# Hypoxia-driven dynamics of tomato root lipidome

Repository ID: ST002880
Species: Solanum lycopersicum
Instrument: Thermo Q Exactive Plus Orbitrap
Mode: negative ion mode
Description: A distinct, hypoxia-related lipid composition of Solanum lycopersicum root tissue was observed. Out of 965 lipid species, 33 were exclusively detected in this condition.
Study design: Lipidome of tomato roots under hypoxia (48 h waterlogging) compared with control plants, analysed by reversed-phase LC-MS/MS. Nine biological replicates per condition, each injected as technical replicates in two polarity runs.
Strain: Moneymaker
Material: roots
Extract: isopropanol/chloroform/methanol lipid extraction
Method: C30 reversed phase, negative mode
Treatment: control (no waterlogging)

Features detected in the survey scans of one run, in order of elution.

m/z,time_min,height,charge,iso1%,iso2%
957.580,11.00,9.5e4,1,53,-
523.364,11.00,6.5e4,-,-,-
116.931,11.00,5.5e4,-,-,-
226.978,11.03,3.2e5,-,-,-
130.928,11.03,2.8e5,-,-,-
112.980,11.03,1.9e5,-,-,-
115.915,11.03,1.2e5,-,-,-
793.512,11.03,1.1e5,-,-,-
115.916,11.03,1.1e5,-,-,-
158.892,11.03,7.4e4,-,-,-
353.212,11.03,6.4e4,-,-,-
118.926,11.05,2.8e5,-,-,-
717.472,11.05,2.3e5,1,42,-
117.924,11.05,1.6e5,-,-,-
159.039,11.05,1.1e5,-,-,-
111.007,11.05,6.4e4,-,-,-
411.221,11.08,2.5e5,1,31,-
248.960,11.08,1.4e5,-,-,-
158.967,11.08,1.3e5,-,-,-
696.461,11.08,1.2e5,-,-,-
115.925,11.08,9.1e4,-,-,-
274.896,11.08,7.2e4,-,-,-
570.196,11.08,5.5e4,-,-,-
114.933,11.11,5.1e5,-,-,-
456.219,11.11,4.4e5,1,35,7
684.461,11.11,4.0e5,1,43,13
744.527,11.11,3.1e5,1,37,14
526.448,11.11,1.6e5,1,47,-
112.981,11.11,1.5e5,-,-,-
640.425,11.11,1.2e5,1,46,-
311.296,11.11,9.8e4,-,-,-
144.959,11.11,8.5e4,-,-,-
594.435,11.11,6.8e4,-,-,-
357.301,11.11,5.4e4,-,-,-
920.596,11.13,5.3e5,1,54,17
112.988,11.13,2.0e5,-,-,-
741.472,11.13,1.7e5,1,55,-
113.024,11.13,1.5e5,-,-,-
115.880,11.13,9.9e4,-,-,-
159.041,11.13,9.8e4,-,-,-
115.961,11.13,9.2e4,-,-,-
158.911,11.13,9.1e4,-,-,-
794.498,11.13,9.0e4,-,-,-
112.998,11.13,7.3e4,-,-,-
623.453,11.13,7.0e4,-,-,-
144.917,11.13,6.8e4,-,-,-
116.887,11.13,5.8e4,-,-,-
841.514,11.16,3.8e5,1,52,18
652.456,11.16,3.3e5,1,33,11
194.082,11.16,1.4e5,-,-,-
729.472,11.19,1.5e5,-,-,-
787.533,11.21,4.0e5,1,26,-
776.554,11.21,3.8e5,1,59,17
819.502,11.21,2.3e5,-,-,-
973.475,11.24,8.6e4,-,-,-
828.557,11.27,9.8e4,-,-,-
710.477,11.30,1.4e5,1,49,-
892.532,11.31,6.0e4,-,-,-
887.514,11.32,3.1e5,1,52,-
764.524,11.34,8.5e4,1,65,-
974.475,11.34,5.4e4,-,-,-
239.059,11.40,1.6e5,-,-,-
313.079,11.42,6.7e4,-,-,-
409.311,11.44,5.9e4,-,-,-
836.517,11.44,5.4e4,1,32,-
933.504,11.45,3.5e5,1,62,23
112.998,11.47,8.4e4,-,-,-
113.023,11.49,2.3e5,-,-,-
799.533,11.49,8.2e4,-,-,-
789.515,11.52,1.7e5,1,42,-
112.980,11.52,1.6e5,-,-,-
113.925,11.55,4.7e5,-,-,-
146.922,11.55,2.5e5,-,-,-
129.018,11.55,1.9e5,-,-,-
739.456,11.55,1.3e5,1,40,-
111.007,11.55,6.9e4,-,-,-
116.923,11.55,6.9e4,-,-,-
142.928,11.57,4.2e5,-,-,-
117.918,11.57,3.5e5,-,-,-
782.498,11.57,2.2e5,1,49,-
200.858,11.57,2.1e5,-,-,-
112.946,11.57,1.6e5,-,-,-
112.988,11.57,1.4e5,-,-,-
115.915,11.57,9.4e4,-,-,-
180.973,11.57,7.5e4,-,-,-
336.856,11.57,6.9e4,-,-,-
407.169,11.57,6.3e4,-,-,-
655.435,11.57,5.8e4,1,51,-
200.884,11.57,5.7e4,-,-,-
258.901,11.60,4.2e5,-,-,-
231.931,11.60,2.4e5,-,-,-
112.980,11.60,2.0e5,-,-,-
226.978,11.60,1.5e5,-,-,-
199.850,11.60,1.3e5,-,-,-
303.898,11.60,1.1e5,1,26,-
551.199,11.60,1.1e5,-,-,-
341.857,11.60,1.1e5,-,-,-
342.855,11.60,1.1e5,-,-,-
259.901,11.60,9.3e4,-,-,-
158.967,11.60,9.0e4,-,-,-
112.998,11.60,8.4e4,-,-,-
213.910,11.60,8.3e4,-,-,-
160.934,11.60,8.3e4,-,-,-
765.473,11.60,8.2e4,1,46,-
201.858,11.60,6.4e4,-,-,-
819.500,11.63,4.9e5,1,47,14
791.532,11.63,2.7e5,1,54,-
765.516,11.63,1.9e5,1,37,-
643.179,11.63,1.8e5,1,61,21
112.981,11.63,1.7e5,-,-,-
437.206,11.63,1.1e5,1,31,-
740.525,11.63,9.8e4,1,53,-
206.972,11.63,9.4e4,-,-,-
158.981,11.63,8.4e4,-,-,-
115.959,11.63,8.3e4,-,-,-
206.883,11.63,7.7e4,-,-,-
334.855,11.63,5.4e4,-,-,-
257.908,11.63,5.3e4,-,-,-
812.545,11.65,2.9e5,1,55,15
597.189,11.65,1.7e5,1,33,-
157.900,11.65,5.9e4,-,-,-
714.509,11.65,5.7e4,-,-,-
131.034,11.71,3.5e5,-,-,-
884.423,11.71,6.0e4,-,-,-
369.338,11.73,3.8e5,1,20,-
885.422,11.73,1.0e5,-,-,-
384.263,11.76,8.3e4,-,-,-
736.437,11.76,7.9e4,-,-,-
836.418,11.79,1.1e5,1,55,-
886.423,11.83,5.9e4,-,-,-
844.415,11.83,5.8e4,-,-,-
735.850,11.83,5.4e4,1,53,-
146.922,11.87,2.6e5,-,-,-
731.487,11.88,2.0e5,1,47,13
829.514,11.91,1.6e5,1,46,-
843.412,11.91,7.3e4,-,-,-
158.911,11.91,5.8e4,-,-,-
740.487,11.94,4.1e5,1,39,12
128.927,11.94,1.4e5,-,-,-
710.477,11.94,1.2e5,-,-,-
100.925,11.96,3.1e5,-,-,-
383.259,11.96,2.5e5,-,-,-
143.070,11.96,1.4e5,-,-,-
112.998,11.96,9.0e4,-,-,-
870.526,11.99,1.9e5,1,70,-
158.969,11.99,1.1e5,-,-,-
158.909,11.99,1.0e5,-,-,-
115.879,11.99,8.8e4,-,-,-
294.179,11.99,8.0e4,-,-,-
144.959,11.99,7.9e4,-,-,-
758.485,11.99,7.4e4,-,-,-
848.439,11.99,6.4e4,-,-,-
117.918,12.02,3.8e5,-,-,-
780.519,12.02,3.7e5,1,47,13
158.968,12.02,1.3e5,-,-,-
815.461,12.02,8.7e4,1,66,-
858.468,12.04,2.7e5,1,43,31
754.503,12.04,1.1e5,1,38,-
159.041,12.04,8.9e4,-,-,-
427.343,12.04,6.5e4,-,-,-
758.471,12.07,1.2e5,-,-,-
159.038,12.07,1.0e5,-,-,-
812.461,12.07,6.2e4,1,58,64
748.514,12.10,4.1e5,1,47,33
158.981,12.12,1.1e5,-,-,-
118.935,12.15,1.3e5,-,-,-
134.921,12.17,1.4e5,-,-,-
483.196,12.17,9.6e4,-,-,-
371.224,12.17,7.9e4,-,-,-
142.928,12.20,4.8e5,-,-,-
113.023,12.20,2.2e5,-,-,-
597.189,12.20,2.1e5,1,36,-
131.914,12.20,2.0e5,1,15,-
128.927,12.20,8.1e4,-,-,-
160.990,12.20,7.7e4,-,-,-
146.938,12.20,5.8e4,-,-,-
724.493,12.23,5.0e5,1,49,14
114.933,12.23,4.2e5,-,-,-
112.988,12.23,1.3e5,-,-,-
117.924,12.23,1.3e5,-,-,-
180.973,12.23,9.6e4,-,-,-
583.136,12.23,9.1e4,1,30,-
157.900,12.23,6.4e4,-,-,-
101.932,12.25,4.4e5,-,-,-
643.179,12.25,1.9e5,1,52,-
160.892,12.25,1.4e5,-,-,-
160.934,12.25,1.2e5,-,-,-
551.199,12.25,1.0e5,-,-,-
261.914,12.25,6.6e4,-,-,-
115.941,12.25,5.6e4,-,-,-
117.918,12.28,4.2e5,-,-,-
162.892,12.28,1.9e5,-,-,-
796.513,12.28,1.8e5,1,47,-
112.945,12.28,1.5e5,-,-,-
206.972,12.28,1.0e5,-,-,-
795.528,12.28,1.0e5,-,-,-
115.879,12.28,9.5e4,-,-,-
629.127,12.28,6.9e4,-,-,-
158.892,12.28,6.6e4,-,-,-
116.932,12.28,6.0e4,-,-,-
